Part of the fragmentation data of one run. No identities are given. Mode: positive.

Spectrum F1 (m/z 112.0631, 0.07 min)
| m/e | Relative |
| ---: | ---: |
| 72.9373 | 100 |
| 90.9476 | 49 |
| 108.9583 | 13 |
| 70.9420 | 10 |
| 71.9405 | 5 |
| 88.9523 | 4 |
| 70.0290 | 3 |
| 89.0019 | 2 |

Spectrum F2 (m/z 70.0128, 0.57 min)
| m/e | Relative |
| ---: | ---: |
| 56.9652 | 100 |
| 67.5102 | 21 |
| 59.5215 | 17 |
| 58.9982 | 4 |
| 58.5050 | 4 |

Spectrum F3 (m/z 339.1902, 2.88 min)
| m/e | Relative |
| ---: | ---: |
| 164.0706 | 100 |
| 182.0814 | 81 |
| 165.0742 | 25 |
| 183.0848 | 21 |
| 136.0759 | 9 |
| 124.0758 | 8 |
| 126.0221 | 8 |
| 187.1483 | 6 |
| 126.0917 | 5 |
| 184.0863 | 4 |
| 302.1414 | 4 |
| 86.0965 | 3 |
| 166.0757 | 3 |
| 81.0700 | 3 |
| 115.0213 | 3 |
| 83.0856 | 3 |
| 107.0856 | 3 |
| 303.1435 | 3 |
| 95.0855 | 2 |
| 180.0477 | 2 |
| 215.1432 | 2 |
| 198.0589 | 2 |
| 258.1846 | 2 |
| 145.1013 | 2 |

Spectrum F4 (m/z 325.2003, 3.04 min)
| m/e | Relative |
| ---: | ---: |
| 95.0854 | 100 |
| 81.0700 | 88 |
| 86.0965 | 84 |
| 289.1843 | 77 |
| 93.0698 | 76 |
| 107.0857 | 75 |
| 110.0713 | 70 |
| 119.0857 | 62 |
| 291.1952 | 61 |
| 121.1012 | 58 |
| 123.0819 | 56 |
| 222.0789 | 56 |
| 109.1013 | 54 |
| 125.0962 | 50 |
| 133.1013 | 50 |
| 135.0822 | 50 |
| 97.0648 | 48 |
| 131.0858 | 48 |
| 99.0814 | 47 |
| 145.1032 | 46 |
| 278.2217 | 46 |
| 281.1581 | 45 |
| 70.0653 | 45 |
| 149.0961 | 44 |
| 105.0699 | 43 |
| 307.1949 | 43 |
| 116.0707 | 42 |
| 69.0702 | 42 |
| 79.0544 | 40 |
| 159.1189 | 39 |
| 91.0542 | 39 |
| 273.1887 | 37 |
| 95.0492 | 37 |
| 83.0856 | 37 |
| 147.0810 | 37 |
| 147.1172 | 36 |

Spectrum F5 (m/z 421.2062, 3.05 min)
| m/e | Relative |
| ---: | ---: |
| 378.1533 | 100 |
| 243.0873 | 56 |
| 379.1570 | 28 |
| 244.0933 | 17 |
| 421.2079 | 9 |
| 86.0964 | 6 |
| 180.1020 | 5 |
| 70.0654 | 4 |
| 120.0810 | 3 |
| 380.1603 | 3 |
| 72.0810 | 3 |
| 126.0221 | 3 |
| 245.0975 | 2 |

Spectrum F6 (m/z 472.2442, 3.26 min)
| m/e | Relative |
| ---: | ---: |
| 180.1018 | 100 |
| 303.1692 | 25 |
| 347.1597 | 24 |
| 181.1052 | 12 |
| 124.0757 | 6 |
| 348.1635 | 6 |
| 168.0654 | 5 |
| 304.1725 | 5 |
| 472.2442 | 3 |
| 86.0964 | 2 |

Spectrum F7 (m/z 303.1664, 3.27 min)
| m/e | Relative |
| ---: | ---: |
| 180.1019 | 100 |
| 124.0758 | 22 |
| 181.1052 | 11 |
| 259.2050 | 7 |
| 257.1281 | 6 |
| 287.1997 | 6 |
| 109.1012 | 5 |
| 95.0855 | 5 |
| 241.1948 | 4 |
| 138.0914 | 3 |
| 107.0855 | 3 |
| 133.1014 | 3 |
| 159.1167 | 3 |
| 119.0856 | 3 |
| 239.1793 | 3 |
| 81.0700 | 3 |
| 121.1011 | 3 |
| 147.1170 | 3 |
| 145.1013 | 2 |
| 257.1935 | 2 |
| 105.0699 | 2 |
| 285.1845 | 2 |
| 120.0808 | 2 |
| 303.1705 | 2 |
| 285.1223 | 2 |
| 131.0857 | 2 |

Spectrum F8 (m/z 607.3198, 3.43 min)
| m/e | Relative |
| ---: | ---: |
| 301.1537 | 100 |
| 180.1019 | 28 |
| 302.1571 | 21 |
| 303.1690 | 19 |
| 359.1589 | 14 |
| 287.1381 | 13 |
| 317.1490 | 12 |
| 482.2288 | 11 |
| 166.0862 | 10 |
| 484.2434 | 9 |
| 86.0964 | 9 |
| 257.1277 | 7 |
| 315.1328 | 7 |
| 124.0759 | 6 |
| 164.0704 | 5 |
| 286.1306 | 5 |
| 482.3281 | 5 |
| 299.1386 | 4 |
| 410.2061 | 4 |
| 466.2351 | 4 |
| 483.2322 | 4 |
| 358.1472 | 3 |
| 273.1253 | 3 |
| 126.0219 | 3 |
| 70.0646 | 3 |
| 120.0808 | 3 |
| 182.0814 | 3 |
| 464.2177 | 3 |
| 331.1629 | 3 |
| 360.1631 | 3 |
| 273.1560 | 3 |
| 343.1653 | 3 |
| 465.2211 | 2 |
| 72.0802 | 2 |
| 181.1051 | 2 |
| 411.2123 | 2 |

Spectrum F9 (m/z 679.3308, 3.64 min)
| m/e | Relative |
| ---: | ---: |
| 192.1020 | 100 |
| 301.1536 | 36 |
| 204.1019 | 28 |
| 166.0862 | 19 |
| 317.1852 | 16 |
| 343.1648 | 15 |
| 264.0860 | 15 |
| 124.0758 | 14 |
| 389.1704 | 14 |
| 220.0967 | 13 |
| 193.1056 | 12 |
| 327.1698 | 9 |
| 291.1696 | 7 |
| 266.1019 | 6 |
| 302.1566 | 6 |
| 218.0809 | 6 |
| 248.0915 | 6 |
| 194.1183 | 5 |
| 367.1651 | 4 |
| 492.2503 | 4 |
| 390.1740 | 4 |
| 344.1689 | 3 |
| 205.1053 | 3 |
| 265.0900 | 3 |
| 318.1879 | 3 |
| 180.1015 | 2 |
| 86.0964 | 2 |
| 411.1541 | 2 |
| 357.1810 | 2 |

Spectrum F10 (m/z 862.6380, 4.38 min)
| m/e | Relative |
| ---: | ---: |
| 454.3528 | 100 |
| 455.3562 | 30 |
| 492.4052 | 11 |
| 373.2733 | 7 |
| 399.3251 | 6 |
| 355.2629 | 5 |
| 381.3155 | 5 |
| 493.4076 | 4 |
| 99.0804 | 4 |
| 374.2767 | 4 |
| 456.3586 | 3 |
| 109.1014 | 3 |
| 127.1120 | 3 |
| 417.3443 | 3 |
| 453.3403 | 2 |
| 400.3288 | 2 |
| 356.2673 | 2 |

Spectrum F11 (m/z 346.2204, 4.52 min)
| m/e | Relative |
| ---: | ---: |
| 285.1961 | 100 |
| 346.2202 | 73 |
| 286.1986 | 69 |
| 147.0547 | 35 |
| 146.0601 | 31 |
| 284.1998 | 27 |
| 219.0763 | 18 |
| 206.0684 | 18 |
| 207.0751 | 11 |
| 161.0709 | 10 |
| 287.2015 | 9 |
| 205.0608 | 9 |
| 148.0588 | 9 |
| 172.0392 | 8 |
| 220.0797 | 8 |
| 162.0547 | 7 |
| 216.0654 | 6 |
| 184.0758 | 5 |
| 228.0715 | 5 |
| 91.0541 | 5 |
| 123.0554 | 5 |
| 187.0864 | 3 |
| 271.0891 | 3 |
| 208.0793 | 3 |
| 162.0743 | 3 |
| 173.0429 | 3 |
| 299.2107 | 3 |
| 201.0660 | 3 |
| 156.1744 | 3 |
| 217.0687 | 2 |
| 327.2054 | 2 |
| 243.0947 | 2 |
| 256.2625 | 2 |

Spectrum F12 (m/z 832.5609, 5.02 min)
| m/e | Relative |
| ---: | ---: |
| 299.2570 | 100 |
| 62.0604 | 26 |
| 440.2770 | 25 |
| 300.2603 | 21 |
| 422.2663 | 19 |
| 268.2628 | 6 |
| 441.2802 | 6 |
| 369.2782 | 6 |
| 155.0102 | 5 |
| 379.2239 | 5 |
| 423.2692 | 5 |
| 387.2893 | 4 |
| 95.0854 | 3 |
| 57.0703 | 2 |
| 71.0857 | 2 |
| 81.0699 | 2 |
| 109.1011 | 2 |
| 216.0629 | 2 |

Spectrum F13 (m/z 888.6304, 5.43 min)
| m/e | Relative |
| ---: | ---: |
| 341.3047 | 100 |
| 62.0604 | 31 |
| 482.3241 | 25 |
| 342.3080 | 24 |
| 464.3136 | 20 |
| 310.3091 | 8 |
| 483.3273 | 7 |
| 155.0103 | 7 |
| 465.3169 | 5 |
| 421.2711 | 5 |
| 71.0857 | 5 |
| 57.0703 | 5 |
| 95.0854 | 3 |
| 85.1012 | 3 |
| 216.0629 | 3 |
| 81.0699 | 2 |
| 97.1011 | 2 |

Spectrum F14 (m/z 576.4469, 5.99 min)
| m/e | Relative |
| ---: | ---: |
| 85.0761 | 100 |
| 428.3650 | 22 |
| 131.0817 | 16 |
| 165.0910 | 9 |
| 429.3687 | 8 |
| 164.0833 | 5 |
| 86.0793 | 4 |

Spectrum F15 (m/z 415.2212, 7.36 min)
| m/e | Relative |
| ---: | ---: |
| 415.2230 | 100 |
| 176.9924 | 28 |
| 119.0857 | 19 |
| 369.3566 | 4 |
| 147.1183 | 2 |
| 215.1814 | 2 |
| 261.3021 | 2 |
| 175.1492 | 2 |
| 56.0196 | 2 |
| 186.2339 | 2 |
| 118.0465 | 2 |
| 93.8873 | 2 |
| 107.0868 | 2 |
| 84.1135 | 2 |
| 81.8936 | 2 |
| 54.9695 | 2 |

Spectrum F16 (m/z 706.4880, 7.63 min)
| m/e | Relative |
| ---: | ---: |
| 495.2661 | 100 |
| 551.3286 | 55 |
| 607.3904 | 54 |
| 439.2031 | 54 |
| 663.4522 | 34 |
| 383.1403 | 33 |
| 496.2704 | 27 |
| 608.3921 | 22 |
| 57.0703 | 16 |
| 552.3342 | 15 |
| 440.2088 | 13 |
| 327.0847 | 12 |
| 664.4585 | 11 |
| 495.1998 | 4 |
| 609.4082 | 3 |
| 384.1499 | 2 |
| 597.6326 | 2 |
| 514.2265 | 2 |

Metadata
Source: Mus musculus
Mass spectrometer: Q-Exactive
Preparation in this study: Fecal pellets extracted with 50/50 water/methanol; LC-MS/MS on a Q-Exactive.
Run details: extract: 50/50 water/methanol; material: feces; time: collection 3; genotype: LDLR knockout; dose: 6 weeks; cage: 5; setting: In chamber; medium: high-fat diet; latitude and longitude as deposited: 32.84 N, 117.26 W; treatment: intermittent hypoxia (IHH)
Study: Mouse Fecal Metabolites
MassIVE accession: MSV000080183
